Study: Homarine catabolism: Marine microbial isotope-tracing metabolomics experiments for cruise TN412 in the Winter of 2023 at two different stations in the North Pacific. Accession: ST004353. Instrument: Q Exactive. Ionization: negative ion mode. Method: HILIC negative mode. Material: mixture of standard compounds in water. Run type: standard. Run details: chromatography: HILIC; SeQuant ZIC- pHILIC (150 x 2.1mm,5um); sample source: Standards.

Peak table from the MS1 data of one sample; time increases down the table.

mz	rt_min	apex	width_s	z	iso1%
178.061	4.83	2.9e5	5	-	-
135.030	4.83	2.8e5	5	-	-
123.066	4.83	2.8e5	5	-	-
201.089	4.83	2.7e5	7	-	-
123.019	4.83	2.6e5	6	-	-
188.057	4.83	2.6e5	6	-	-
117.019	4.83	2.5e5	5	-	-
203.093	4.83	2.5e5	5	-	-
84.019	4.83	2.5e5	5	-	-
151.050	4.83	2.5e5	5	-	-
112.050	4.83	2.4e5	5	-	-
110.024	4.83	2.4e5	4	-	-
149.082	4.83	2.4e5	5	-	-
156.056	4.83	2.3e5	5	-	-
158.071	4.83	2.3e5	5	-	-
150.030	4.83	2.3e5	7	-	-
123.030	4.83	2.3e5	6	-	-
146.046	4.83	2.2e5	6	-	-
200.057	4.83	2.2e5	6	-	-
61.115	4.83	2.2e5	21	-	-
144.066	4.83	2.1e5	4	-	-
72.992	4.83	2.1e5	5	-	-
167.057	4.83	2.1e5	8	-	-
300.979	4.83	2.1e5	6	-	-
210.078	4.83	2.0e5	5	-	-
183.067	4.83	2.0e5	5	-	-
115.029	4.83	2.0e5	5	-	-
239.105	4.83	1.9e5	6	-	-
74.993	4.83	1.9e5	6	-	-
87.008	4.83	1.9e5	4	-	-
79.029	4.83	1.8e5	5	-	-
138.030	4.83	1.8e5	6	-	-
169.051	4.83	1.8e5	5	-	-
249.970	4.83	1.7e5	36	-	-
84.008	4.83	1.7e5	7	-	-
119.035	4.83	1.7e5	9	-	-
85.039	4.83	1.7e5	8	-	-
125.071	4.83	1.6e5	6	-	-
93.045	4.83	1.5e5	5	-	-
117.045	4.83	1.5e5	6	-	-
168.049	4.83	1.4e5	5	-	-
61.036	4.83	1.4e5	7	-	-
196.062	4.83	1.3e5	4	-	-
128.034	4.83	1.2e5	6	-	-
99.055	4.83	1.1e5	3	-	-
224.094	4.83	1.0e5	5	-	-
114.935	4.83	9.7e4	14	-	-
87.019	4.83	9.1e4	6	-	-
61.036	4.83	8.7e4	15	-	-
221.154	4.83	7.7e4	10	-	-
129.091	4.85	4.6e4	8	-	-
96.044	4.86	4.9e4	12	-	-
81.952	4.88	1.2e5	10	-	-
96.969	4.88	3.8e4	32	-	-
372.968	4.89	5.2e4	5	-	-
80.916	4.89	5.0e4	48	-	-
240.982	4.91	2.6e5	11	-	-
208.921	4.91	1.3e5	10	-	-
134.894	4.91	7.2e4	13	-	-
148.988	4.91	7.1e4	19	-	-
445.110	4.91	7.0e4	8	-	-
376.093	4.92	3.4e5	15	1	17
61.027	4.92	8.3e4	29	-	-
109.995	4.94	1.7e5	14	-	-
320.084	4.94	9.9e4	16	-	-
170.996	4.95	6.1e4	76	-	-
184.007	4.95	4.7e4	23	-	-
311.169	4.95	4.2e4	16	-	-
114.935	4.98	5.3e4	5	-	-
112.998	4.98	3.8e4	10	-	-
151.039	5.00	4.1e4	14	-	-
117.019	5.01	6.4e4	10	-	-
199.073	5.01	6.2e4	7	-	-
149.082	5.01	4.8e4	17	-	-
93.028	5.01	4.7e4	6	-	-
193.973	5.01	4.5e4	8	-	-
71.013	5.01	4.4e4	6	-	-
398.075	5.03	4.4e4	10	-	-
96.044	5.03	4.0e4	6	-	-
142.040	5.04	5.3e4	11	-	-
155.035	5.04	3.9e4	10	-	-
121.059	5.04	3.8e4	9	-	-
146.046	5.04	3.6e4	5	-	-
179.057	5.04	3.5e4	7	-	-
471.943	5.06	7.1e4	12	-	-
178.073	5.06	4.4e4	7	-	-
187.073	5.06	3.5e4	9	-	-
110.023	5.07	5.7e4	6	-	-
112.050	5.07	4.1e4	12	-	-
211.073	5.07	4.1e4	8	-	-
193.073	5.07	3.9e4	6	-	-
94.003	5.07	3.7e4	9	-	-
227.201	5.07	3.6e4	6	-	-
119.035	5.09	4.1e4	17	-	-
178.061	5.09	3.6e4	7	-	-
146.965	5.09	3.6e4	6	-	-
135.043	5.10	1.2e5	22	-	-
235.121	5.10	9.6e4	39	-	-
238.127	5.10	5.8e4	34	-	-
266.089	5.12	2.2e5	26	-	-
302.066	5.12	6.1e4	10	-	-
114.935	5.12	5.9e4	13	-	-
288.071	5.13	1.3e5	22	-	-
329.085	5.13	1.0e5	13	-	-
533.186	5.13	8.2e4	8	-	-
328.064	5.13	6.0e4	26	-	-
199.170	5.13	5.8e4	46	-	-
211.912	5.13	4.6e4	25	-	-
74.023	5.16	2.9e5	46	-	-
188.939	5.16	5.5e4	8	-	-
212.017	5.16	4.1e4	17	-	-
162.959	5.16	4.0e4	4	-	-
179.996	5.18	4.8e4	18	-	-
131.053	5.19	1.2e5	42	-	-
147.030	5.19	6.5e4	8	-	-
72.992	5.19	5.3e4	17	-	-
174.067	5.19	4.9e4	6	-	-
76.003	5.19	4.8e4	5	-	-
171.138	5.19	3.6e4	14	-	-
169.051	5.19	3.6e4	5	-	-
230.104	5.21	6.0e4	5	-	-
129.091	5.21	4.7e4	26	-	-
116.034	5.22	4.1e4	13	-	-
61.017	5.25	4.0e5	13	-	-
380.714	5.25	2.7e5	9	-	-
146.054	5.25	6.4e4	14	-	-
117.019	5.25	5.7e4	18	-	-
444.643	5.25	3.7e4	9	-	-
276.799	5.29	2.2e5	6	-	-
394.002	5.29	2.1e5	13	-	-
226.830	5.29	1.2e5	10	-	-
162.959	5.29	5.0e4	16	-	-
78.966	5.29	3.9e4	7	-	-
316.739	5.30	1.3e5	16	-	-
318.737	5.30	5.7e4	15	-	-
211.882	5.32	1.0e5	10	-	-
61.036	5.32	7.8e4	30	-	-
187.073	5.32	5.1e4	11	-	-
473.282	5.32	4.8e4	8	-	-
61.037	5.35	4.5e4	10	-	-
61.002	5.36	1.2e5	6	-	-
155.035	5.36	6.8e4	12	-	-
72.008	5.36	6.3e4	5	-	-
119.035	5.36	4.7e4	8	-	-
199.073	5.36	4.4e4	7	-	-
121.059	5.36	3.9e4	15	-	-
95.975	5.36	3.9e4	8	-	-
159.030	5.36	3.8e4	7	-	-
114.935	5.38	5.2e4	8	-	-
212.132	5.38	4.6e4	103	-	-
151.050	5.38	3.8e4	5	-	-
443.643	5.38	3.5e4	6	-	-
471.942	5.39	7.9e4	10	-	-
169.051	5.39	6.3e4	6	-	-
237.089	5.39	5.4e4	8	-	-
150.030	5.39	5.0e4	17	-	-
61.017	5.41	3.0e5	8	-	-
62.984	5.42	4.4e4	6	-	-
201.089	5.42	4.3e4	8	-	-
147.030	5.42	4.2e4	9	-	-
73.016	5.42	3.8e4	6	-	-
63.991	5.44	5.6e4	11	-	-
204.088	5.44	5.4e4	22	-	-
179.057	5.44	3.8e4	10	-	-
311.169	5.45	3.6e4	11	-	-
146.965	5.47	2.0e5	8	-	-
61.027	5.47	6.9e4	23	-	-
112.998	5.47	3.8e4	11	-	-
148.112	5.47	3.7e4	12	-	-
179.996	5.48	8.1e4	17	-	-
211.073	5.51	4.9e4	19	-	-
182.046	5.51	4.6e4	10	-	-
169.051	5.51	4.5e4	13	-	-
171.138	5.53	4.4e4	27	-	-
178.061	5.53	3.8e4	8	-	-
137.071	5.58	4.5e4	10	-	-
211.912	5.59	4.1e4	6	-	-
87.007	5.59	4.1e4	22	-	-
71.013	5.61	4.0e4	16	-	-
212.236	5.61	3.7e4	6	-	-
61.115	5.62	1.8e5	27	-	-
228.088	5.62	6.1e4	13	-	-
293.964	5.62	5.0e4	26	-	-
166.061	5.62	4.2e4	11	-	-
250.995	5.64	7.1e4	29	-	-
227.992	5.65	8.0e4	23	-	-
106.980	5.68	6.6e4	26	-	-
61.004	5.68	5.6e4	12	-	-
377.106	5.68	4.6e4	17	-	-
199.170	5.68	4.5e4	15	-	-
158.035	5.68	3.8e4	16	-	-
187.999	5.70	2.7e5	24	-	-
355.025	5.70	1.1e5	15	-	-
212.017	5.70	4.7e4	32	-	-
179.057	5.70	3.6e4	5	-	-
142.050	5.71	6.7e4	38	-	-
473.282	5.73	3.7e4	17	-	-
167.016	5.74	8.4e4	18	-	-
114.935	5.74	5.5e4	21	-	-
78.918	5.76	5.2e4	8	-	-
